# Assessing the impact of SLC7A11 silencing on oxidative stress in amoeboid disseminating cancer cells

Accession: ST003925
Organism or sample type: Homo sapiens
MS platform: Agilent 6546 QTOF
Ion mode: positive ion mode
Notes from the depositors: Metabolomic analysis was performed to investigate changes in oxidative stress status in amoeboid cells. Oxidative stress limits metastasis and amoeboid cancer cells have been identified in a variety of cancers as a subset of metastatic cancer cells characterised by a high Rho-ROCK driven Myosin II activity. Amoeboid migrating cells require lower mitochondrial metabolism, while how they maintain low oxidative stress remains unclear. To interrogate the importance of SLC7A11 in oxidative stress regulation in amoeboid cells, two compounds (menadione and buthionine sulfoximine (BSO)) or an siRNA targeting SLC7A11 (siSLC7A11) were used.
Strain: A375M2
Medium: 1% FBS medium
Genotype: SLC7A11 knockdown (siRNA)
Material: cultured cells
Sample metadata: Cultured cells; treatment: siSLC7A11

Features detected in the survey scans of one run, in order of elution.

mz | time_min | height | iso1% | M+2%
100.956 | 0.23 | 6.7e3 | - | -
382.821 | 0.23 | 6.0e3 | - | -
275.867 | 0.23 | 5.9e3 | - | -
220.882 | 0.23 | 5.5e3 | - | -
134.099 | 0.25 | 6.9e3 | - | -
140.001 | 0.27 | 1.8e4 | - | -
143.153 | 0.27 | 1.1e4 | - | -
160.180 | 0.28 | 2.4e4 | - | -
282.892 | 0.28 | 1.1e4 | - | -
320.850 | 0.28 | 9.5e3 | - | -
145.909 | 0.28 | 5.6e3 | - | -
116.088 | 0.32 | 5.7e3 | - | -
126.936 | 0.33 | 2.9e4 | - | -
120.935 | 0.33 | 1.6e4 | - | -
252.863 | 0.33 | 1.3e4 | - | -
224.885 | 0.33 | 7.8e3 | - | -
117.930 | 0.35 | 2.7e4 | - | -
304.885 | 0.35 | 6.5e3 | - | -
233.890 | 0.37 | 1.3e4 | - | -
450.808 | 0.37 | 1.3e4 | - | -
118.946 | 0.37 | 1.0e4 | - | -
109.941 | 0.37 | 7.1e3 | - | -
258.880 | 0.37 | 6.3e3 | - | -
255.943 | 0.38 | 9.0e3 | - | -
218.888 | 0.38 | 8.1e3 | - | -
100.963 | 0.38 | 5.5e3 | - | -
642.735 | 0.40 | 7.4e3 | - | -
648.748 | 0.40 | 5.4e3 | - | -
206.928 | 0.42 | 6.9e3 | - | -
288.839 | 0.42 | 6.1e3 | - | -
648.754 | 0.42 | 5.8e3 | - | -
434.842 | 0.43 | 1.4e4 | - | -
626.768 | 0.43 | 1.0e4 | - | -
197.923 | 0.43 | 7.2e3 | - | -
824.713 | 0.43 | 5.6e3 | - | -
196.915 | 0.45 | 1.7e4 | - | -
802.731 | 0.45 | 8.7e3 | - | -
818.702 | 0.45 | 5.5e3 | - | -
604.789 | 0.47 | 1.6e4 | - | -
978.698 | 0.47 | 7.1e3 | - | -
808.749 | 0.47 | 5.4e3 | - | -
560.468 | 0.48 | 1.1e4 | 41 | -
532.435 | 0.48 | 9.2e3 | 33 | -
207.923 | 0.48 | 5.9e3 | - | -
466.326 | 0.50 | 1.2e4 | - | -
978.687 | 0.50 | 7.2e3 | - | -
394.872 | 0.53 | 7.2e3 | - | -
414.840 | 0.55 | 1.1e4 | - | -
118.085 | 0.55 | 8.7e3 | - | -
196.916 | 0.57 | 1.2e4 | - | -
531.405 | 0.58 | 2.9e4 | 34 | 11
1118.690 | 0.58 | 9.6e3 | - | -
126.054 | 0.60 | 2.2e4 | - | -
728.817 | 0.60 | 1.6e4 | - | -
766.765 | 0.60 | 1.2e4 | - | -
528.896 | 0.60 | 1.1e4 | - | -
942.727 | 0.60 | 9.4e3 | - | -
100.075 | 0.60 | 5.9e3 | - | -
590.802 | 0.62 | 1.4e4 | - | -
750.796 | 0.62 | 9.0e3 | - | -
902.800 | 0.63 | 1.3e4 | 19 | -
1308.647 | 0.63 | 5.9e3 | - | -
1078.763 | 0.65 | 1.1e4 | - | -
392.882 | 0.65 | 6.4e3 | - | -
252.143 | 0.67 | 1.2e4 | 18 | -
1102.720 | 0.67 | 7.1e3 | - | -
742.805 | 0.68 | 2.8e4 | 8 | -
918.768 | 0.68 | 1.7e4 | - | -
1080.742 | 0.68 | 1.1e4 | - | -
1292.671 | 0.68 | 1.1e4 | - | -
375.904 | 0.68 | 9.4e3 | - | -
1308.638 | 0.68 | 5.8e3 | - | -
880.823 | 0.68 | 5.6e3 | - | -
726.837 | 0.70 | 1.8e4 | 15 | -
904.780 | 0.70 | 1.2e4 | - | -
358.881 | 0.70 | 8.4e3 | - | -
1468.633 | 0.70 | 7.3e3 | - | -
581.807 | 0.72 | 1.5e4 | - | -
1094.731 | 0.72 | 1.3e4 | - | -
926.759 | 0.72 | 7.3e3 | - | -
1254.727 | 0.72 | 7.0e3 | - | -
568.846 | 0.72 | 6.1e3 | - | -
405.845 | 0.73 | 1.1e4 | - | -
358.880 | 0.73 | 8.4e3 | - | -
704.858 | 0.73 | 6.9e3 | - | -
1276.715 | 0.73 | 5.7e3 | - | -
550.872 | 0.75 | 2.9e4 | - | -
1276.706 | 0.75 | 7.6e3 | - | -
956.715 | 0.77 | 1.0e4 | - | -
1270.692 | 0.77 | 6.5e3 | - | -
1314.653 | 0.78 | 6.7e3 | - | -
160.964 | 0.78 | 6.5e3 | - | -
764.785 | 0.80 | 2.3e4 | - | -
1116.709 | 0.80 | 1.5e4 | 21 | 17
924.781 | 0.80 | 1.2e4 | 17 | 38
1132.678 | 0.80 | 8.2e3 | 21 | -
923.007 | 0.82 | 9.2e3 | 27 | -
1292.693 | 0.82 | 5.8e3 | - | -
772.776 | 0.82 | 5.6e3 | - | -
748.819 | 0.85 | 1.3e4 | - | -
354.858 | 0.85 | 6.0e3 | - | -
728.834 | 0.87 | 5.8e3 | - | -
372.869 | 0.88 | 2.7e4 | - | -
574.834 | 0.88 | 1.1e4 | - | -
159.963 | 0.88 | 8.0e3 | - | -
946.763 | 0.88 | 6.9e3 | - | -
946.774 | 0.90 | 6.5e3 | - | -
567.845 | 0.90 | 6.1e3 | - | -
356.892 | 0.92 | 8.9e3 | - | -
962.743 | 0.92 | 5.8e3 | - | -
940.747 | 0.93 | 1.7e4 | 12 | -
1100.743 | 0.93 | 9.1e3 | - | -
1122.725 | 0.95 | 5.6e3 | - | -
392.883 | 0.98 | 6.9e3 | - | -
391.885 | 0.98 | 6.0e3 | - | -
1118.691 | 0.98 | 5.4e3 | - | -
1138.691 | 1.00 | 7.9e3 | 22 | 20
396.894 | 1.05 | 1.8e4 | - | -
572.857 | 1.05 | 1.5e4 | - | -
780.752 | 1.08 | 1.4e4 | - | -
419.085 | 1.10 | 6.5e3 | - | -
902.807 | 1.12 | 7.1e3 | - | -
588.823 | 1.13 | 2.8e4 | - | -
136.061 | 1.13 | 9.0e3 | - | -
770.802 | 1.13 | 8.6e3 | - | -
181.930 | 1.13 | 6.5e3 | - | -
398.873 | 1.20 | 1.2e4 | - | -
962.728 | 1.20 | 9.3e3 | - | -
594.839 | 1.20 | 8.4e3 | - | -
726.838 | 1.22 | 6.3e3 | - | -
978.705 | 1.22 | 5.6e3 | - | -
508.000 | 1.23 | 7.1e3 | 23 | -
786.766 | 1.33 | 1.1e4 | - | -
808.748 | 1.33 | 6.3e3 | - | -
610.805 | 1.38 | 1.5e4 | - | -
214.926 | 1.40 | 2.0e4 | - | -
802.731 | 1.40 | 8.5e3 | - | -
978.694 | 1.43 | 6.4e3 | - | -
202.923 | 1.52 | 1.7e4 | - | -
374.915 | 1.55 | 1.3e4 | - | -
418.877 | 1.55 | 9.7e3 | - | -
626.775 | 1.55 | 7.0e3 | - | -
420.855 | 1.65 | 5.6e3 | - | -
236.908 | 1.65 | 5.6e3 | - | -
201.101 | 1.70 | 8.0e3 | - | -
786.772 | 1.70 | 6.7e3 | - | -
200.899 | 1.72 | 6.6e3 | - | -
198.917 | 1.72 | 6.4e3 | - | -
214.927 | 1.73 | 2.0e4 | - | -
406.852 | 1.78 | 8.5e3 | - | -
572.856 | 1.78 | 5.6e3 | - | -
321.872 | 1.80 | 5.4e3 | - | -
200.928 | 1.83 | 1.2e4 | - | -
196.916 | 1.85 | 1.6e4 | - | -
396.897 | 1.87 | 9.7e3 | - | -
648.752 | 1.87 | 6.3e3 | - | -
802.738 | 1.87 | 5.7e3 | - | -
786.769 | 1.90 | 6.3e3 | - | -
642.736 | 1.93 | 6.5e3 | - | -
824.712 | 1.95 | 6.0e3 | - | -
632.786 | 1.97 | 8.9e3 | - | -
218.910 | 1.97 | 8.5e3 | - | -
218.939 | 1.98 | 2.3e4 | - | -
214.927 | 1.98 | 2.0e4 | - | -
118.927 | 2.02 | 9.8e3 | - | -
278.905 | 2.03 | 8.8e3 | - | -
440.859 | 2.10 | 5.4e3 | - | -
252.864 | 2.13 | 6.4e3 | - | -
302.891 | 2.15 | 9.9e3 | - | -
230.889 | 2.17 | 1.2e4 | - | -
242.916 | 2.17 | 8.2e3 | - | -
185.892 | 2.20 | 6.0e3 | - | -
444.799 | 2.22 | 6.9e3 | - | -
434.843 | 2.23 | 1.9e4 | - | -
394.850 | 2.27 | 8.4e3 | - | -
218.889 | 2.28 | 1.1e4 | - | -
226.896 | 2.28 | 5.8e3 | - | -
212.879 | 2.30 | 8.5e3 | - | -
626.769 | 2.32 | 9.5e3 | - | -
176.979 | 2.35 | 7.7e3 | - | -
246.933 | 2.37 | 1.5e4 | - | -
314.877 | 2.37 | 5.9e3 | - | -
450.809 | 2.38 | 1.0e4 | - | -
271.916 | 2.38 | 5.9e3 | - | -
236.909 | 2.40 | 6.9e3 | - | -
216.896 | 2.42 | 6.2e3 | - | -
214.926 | 2.43 | 2.2e4 | - | -
233.890 | 2.43 | 7.9e3 | - | -
456.825 | 2.45 | 1.1e4 | - | -
396.897 | 2.45 | 7.8e3 | - | -
224.885 | 2.47 | 6.6e3 | - | -
959.960 | 2.47 | 6.1e3 | - | -
410.816 | 2.48 | 1.1e4 | - | -
298.869 | 2.53 | 1.7e4 | - | -
117.931 | 2.53 | 1.6e4 | - | -
304.885 | 2.53 | 6.6e3 | - | -
258.881 | 2.55 | 8.4e3 | - | -
126.936 | 2.58 | 1.0e4 | - | -
376.902 | 2.62 | 6.9e3 | - | -
642.737 | 2.62 | 6.4e3 | - | -
176.979 | 2.65 | 7.7e3 | - | -
197.923 | 2.67 | 6.7e3 | - | -
218.185 | 2.67 | 6.1e3 | - | -
225.902 | 2.68 | 7.2e3 | - | -
109.942 | 2.70 | 1.4e4 | - | -
118.947 | 2.70 | 1.3e4 | - | -
217.913 | 2.70 | 7.9e3 | 36 | -
206.928 | 2.70 | 7.2e3 | - | -
356.891 | 2.70 | 6.7e3 | - | -
282.892 | 2.72 | 2.2e4 | 19 | 16
100.963 | 2.72 | 2.1e4 | - | -
189.935 | 2.72 | 1.0e4 | - | -
208.908 | 2.72 | 6.2e3 | - | -
118.974 | 2.72 | 5.4e3 | - | -
199.940 | 2.73 | 2.3e4 | - | -
396.872 | 2.73 | 2.0e4 | 40 | -
220.921 | 2.73 | 1.1e4 | 25 | -
104.940 | 2.73 | 7.4e3 | - | -
216.950 | 2.73 | 6.5e3 | - | -
350.867 | 2.73 | 5.4e3 | - | -
308.942 | 2.75 | 6.0e3 | - | -
288.896 | 2.77 | 8.2e3 | - | -
244.945 | 2.77 | 8.2e3 | - | -
244.911 | 2.77 | 7.3e3 | - | -
102.951 | 2.77 | 5.9e3 | - | -
418.852 | 2.77 | 5.4e3 | - | -
209.924 | 2.78 | 2.2e4 | 38 | -
131.471 | 2.78 | 9.7e3 | - | -
418.841 | 2.78 | 7.3e3 | - | -
336.887 | 2.78 | 5.7e3 | - | -
111.459 | 2.80 | 1.4e4 | - | -
200.919 | 2.80 | 1.3e4 | 44 | -
286.913 | 2.80 | 1.2e4 | - | -
162.919 | 2.80 | 8.8e3 | - | -
309.937 | 2.80 | 5.7e3 | - | -
180.938 | 2.82 | 8.8e3 | - | -
335.889 | 2.82 | 6.7e3 | - | -
145.446 | 2.82 | 6.6e3 | - | -
266.926 | 2.83 | 1.6e4 | 26 | -
101.953 | 2.83 | 1.3e4 | - | -
210.923 | 2.83 | 1.1e4 | - | -
145.944 | 2.83 | 9.0e3 | - | -
309.889 | 2.83 | 8.9e3 | - | -
464.846 | 2.83 | 8.2e3 | - | -
143.969 | 2.83 | 7.2e3 | - | -
119.963 | 2.83 | 7.0e3 | - | -
297.906 | 2.83 | 5.9e3 | - | -
140.970 | 2.83 | 5.6e3 | - | -
238.919 | 2.83 | 5.6e3 | - | -
200.937 | 2.85 | 2.1e4 | - | -
307.940 | 2.85 | 2.0e4 | - | -
220.909 | 2.85 | 1.7e4 | - | -
112.006 | 2.85 | 1.7e4 | - | -
130.949 | 2.85 | 1.3e4 | - | -
243.911 | 2.85 | 8.9e3 | - | -
115.956 | 2.85 | 8.4e3 | - | -
110.015 | 2.85 | 8.0e3 | - | -
308.890 | 2.85 | 7.9e3 | 64 | -
334.901 | 2.85 | 5.9e3 | - | -
268.947 | 2.85 | 5.8e3 | - | -
142.922 | 2.85 | 5.6e3 | - | -
138.972 | 2.87 | 2.1e4 | - | -
111.957 | 2.87 | 1.9e4 | - | -
144.945 | 2.87 | 1.8e4 | - | -
111.009 | 2.87 | 1.5e4 | - | -
109.962 | 2.87 | 1.3e4 | - | -
334.889 | 2.87 | 1.3e4 | - | -
124.961 | 2.87 | 8.2e3 | - | -
221.955 | 2.87 | 7.8e3 | - | -
201.919 | 2.87 | 7.8e3 | - | -
222.941 | 2.87 | 6.5e3 | - | -
448.869 | 2.87 | 6.4e3 | - | -
244.412 | 2.87 | 6.2e3 | - | -
221.909 | 2.87 | 6.0e3 | - | -
160.931 | 2.87 | 5.6e3 | - | -
222.907 | 2.87 | 5.4e3 | - | -
120.953 | 2.88 | 1.5e4 | - | -
222.888 | 2.88 | 8.9e3 | - | -
240.899 | 2.88 | 7.4e3 | - | -
290.950 | 2.90 | 2.0e4 | - | -
430.945 | 2.90 | 8.5e3 | - | -
310.890 | 2.92 | 9.6e3 | - | -
144.101 | 2.92 | 8.9e3 | - | -
126.127 | 2.92 | 7.0e3 | - | -
378.868 | 2.92 | 5.9e3 | - | -
428.929 | 2.93 | 1.0e4 | - | -
356.907 | 2.93 | 9.4e3 | - | -
263.145 | 2.93 | 7.6e3 | - | -
272.943 | 2.95 | 2.1e4 | 19 | -
164.919 | 2.95 | 1.4e4 | - | -
408.918 | 2.95 | 1.2e4 | - | -
340.930 | 2.95 | 9.8e3 | - | -
332.873 | 2.95 | 9.1e3 | - | -
612.878 | 2.95 | 8.5e3 | - | -
680.867 | 2.95 | 8.0e3 | - | -
468.848 | 2.95 | 7.8e3 | - | -
536.834 | 2.95 | 7.0e3 | - | -
740.796 | 2.95 | 6.7e3 | - | -
604.822 | 2.95 | 6.6e3 | - | -
204.956 | 2.95 | 6.4e3 | - | -
884.825 | 2.95 | 5.9e3 | - | -
544.891 | 2.95 | 5.7e3 | - | -
191.075 | 2.95 | 5.5e3 | - | -
286.879 | 2.97 | 2.8e4 | - | -
354.867 | 2.97 | 2.1e4 | - | -
264.898 | 2.97 | 2.0e4 | - | -
634.873 | 2.97 | 1.7e4 | - | -
422.854 | 2.97 | 1.5e4 | - | -
626.814 | 2.97 | 1.4e4 | - | -
558.828 | 2.97 | 1.3e4 | - | -
694.802 | 2.97 | 1.2e4 | - | -
400.862 | 2.97 | 9.4e3 | - | -
748.852 | 2.97 | 8.2e3 | - | -
294.937 | 2.97 | 7.1e3 | - | -
952.812 | 2.97 | 6.8e3 | - | -
672.808 | 2.97 | 6.7e3 | - | -
332.884 | 2.97 | 6.7e3 | - | -
808.783 | 2.97 | 6.6e3 | - | -
370.840 | 2.97 | 6.5e3 | - | -
876.772 | 2.97 | 5.9e3 | - | -
846.748 | 2.97 | 5.7e3 | - | -
362.925 | 2.98 | 2.9e4 | - | -
566.885 | 2.98 | 2.7e4 | - | -
702.860 | 2.98 | 2.5e4 | - | -
158.963 | 2.98 | 2.3e4 | - | -
838.834 | 2.98 | 2.3e4 | - | -
770.847 | 2.98 | 2.1e4 | - | -
490.841 | 2.98 | 2.0e4 | - | -
498.899 | 2.98 | 1.9e4 | - | -
906.820 | 2.98 | 1.5e4 | 15 | -
830.774 | 2.98 | 1.2e4 | - | -
898.762 | 2.98 | 8.6e3 | - | -
718.833 | 2.98 | 8.1e3 | - | -
582.860 | 2.98 | 7.6e3 | - | -
786.818 | 2.98 | 7.6e3 | - | -
378.898 | 2.98 | 7.2e3 | - | -
914.735 | 2.98 | 5.5e3 | - | -
322.885 | 3.00 | 2.4e4 | - | -
202.885 | 3.00 | 1.1e4 | - | -
736.771 | 3.00 | 5.6e3 | - | -
288.859 | 3.02 | 1.6e4 | - | -
328.851 | 3.02 | 1.5e4 | - | -
180.903 | 3.02 | 1.1e4 | - | -
306.869 | 3.03 | 1.2e4 | - | -
244.869 | 3.05 | 6.0e3 | - | -
185.031 | 3.18 | 6.1e3 | - | -
296.065 | 3.20 | 2.7e4 | 12 | 12
515.210 | 3.20 | 1.5e4 | - | -
206.054 | 3.20 | 1.2e4 | - | -
441.174 | 3.20 | 9.6e3 | - | -
463.155 | 3.20 | 8.3e3 | - | -
207.013 | 3.20 | 6.4e3 | - | -
164.029 | 3.22 | 2.0e4 | - | -
180.903 | 3.22 | 7.1e3 | - | -
259.124 | 3.22 | 5.8e3 | - | -
130.049 | 3.25 | 1.2e4 | - | -
405.021 | 3.27 | 2.2e4 | 13 | -
333.964 | 3.27 | 2.2e4 | 12 | -
170.042 | 3.27 | 2.1e4 | - | -
383.039 | 3.27 | 2.1e4 | 13 | -
102.054 | 3.27 | 1.8e4 | - | -
142.947 | 3.27 | 1.3e4 | - | -
136.047 | 3.27 | 1.3e4 | - | -
212.042 | 3.27 | 1.1e4 | - | -
524.979 | 3.27 | 1.1e4 | 23 | -
574.058 | 3.27 | 9.5e3 | - | -
596.036 | 3.27 | 9.3e3 | - | -
229.979 | 3.27 | 8.7e3 | - | -
186.015 | 3.27 | 8.2e3 | - | -
169.058 | 3.27 | 6.8e3 | - | -
311.982 | 3.27 | 6.7e3 | - | -
502.998 | 3.27 | 6.5e3 | - | -
546.961 | 3.27 | 6.2e3 | - | -
420.996 | 3.27 | 5.6e3 | - | -
355.946 | 3.28 | 1.3e4 | - | -
246.180 | 3.28 | 8.2e3 | - | -
203.052 | 3.30 | 2.8e4 | - | -
399.143 | 3.30 | 1.4e4 | 27 | -
250.092 | 3.30 | 1.3e4 | 20 | -
271.963 | 3.30 | 9.3e3 | - | -
140.067 | 3.30 | 5.4e3 | - | -
674.032 | 3.33 | 2.8e4 | 20 | -
426.989 | 3.33 | 1.7e4 | - | -
793.989 | 3.33 | 8.3e3 | 33 | -
630.068 | 3.35 | 1.7e4 | 26 | -
110.060 | 3.35 | 8.2e3 | - | -
204.086 | 3.35 | 7.5e3 | - | -
119.060 | 3.37 | 1.4e4 | 14 | -
125.046 | 3.37 | 9.6e3 | - | -
370.049 | 3.38 | 1.6e4 | - | -
474.034 | 3.38 | 1.4e4 | - | -
412.033 | 3.38 | 5.9e3 | - | -
244.078 | 3.38 | 5.7e3 | - | -
196.060 | 3.38 | 5.5e3 | - | -
292.101 | 3.40 | 2.5e4 | 17 | -
130.049 | 3.40 | 9.6e3 | - | -
310.112 | 3.40 | 9.5e3 | - | -
121.028 | 3.40 | 6.8e3 | - | -
214.070 | 3.40 | 6.3e3 | - | -
197.043 | 3.40 | 5.5e3 | - | -
